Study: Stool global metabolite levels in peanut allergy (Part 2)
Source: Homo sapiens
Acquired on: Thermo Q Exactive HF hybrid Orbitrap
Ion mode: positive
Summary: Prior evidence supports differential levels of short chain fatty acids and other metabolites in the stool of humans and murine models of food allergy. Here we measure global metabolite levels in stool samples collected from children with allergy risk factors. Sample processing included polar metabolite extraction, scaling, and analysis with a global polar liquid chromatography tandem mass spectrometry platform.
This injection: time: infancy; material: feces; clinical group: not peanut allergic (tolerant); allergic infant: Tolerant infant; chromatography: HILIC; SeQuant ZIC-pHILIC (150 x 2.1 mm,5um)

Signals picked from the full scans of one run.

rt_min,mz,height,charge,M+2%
3.88,198.0530,1.7e5,-,-
3.88,301.1656,1.4e5,-,-
3.88,176.0709,1.2e5,-,-
3.88,168.0658,1.2e5,-,-
3.88,103.0871,1.1e5,-,-
3.88,188.0918,1.0e5,-,-
3.88,181.0264,8.7e4,-,-
3.88,207.1133,8.3e4,-,-
3.90,169.0974,4.0e5,-,-
3.90,88.0762,1.9e5,-,-
3.90,152.0169,1.2e5,-,-
3.92,213.0909,4.4e5,-,-
3.92,144.9825,4.3e5,-,-
3.92,100.0938,4.1e5,-,-
3.92,261.0977,2.6e5,-,-
3.92,218.1582,2.1e5,-,-
3.92,168.0892,1.6e5,-,-
3.92,173.0812,9.7e4,-,-
3.92,184.0974,9.7e4,-,-
3.92,214.1073,8.3e4,-,-
3.94,637.4459,2.7e5,-,-
3.94,386.1667,2.6e5,-,-
3.94,213.1594,2.3e5,-,-
3.94,137.0600,1.5e5,-,-
3.94,214.0914,1.4e5,-,-
3.94,216.1237,1.3e5,-,-
3.94,134.0604,1.2e5,-,-
3.94,213.0656,1.0e5,-,-
3.94,153.0742,9.9e4,-,-
3.94,338.3431,9.8e4,-,-
3.94,474.1798,8.9e4,-,-
3.94,245.1387,8.8e4,-,-
3.94,211.1333,8.7e4,-,-
3.94,443.3208,8.4e4,-,-
3.94,112.0510,8.3e4,-,-
3.97,352.1733,1.3e5,-,-
3.97,243.1332,1.1e5,-,-
3.97,224.1852,8.8e4,-,-
3.99,506.2806,2.5e5,-,-
3.99,197.1003,1.6e5,-,-
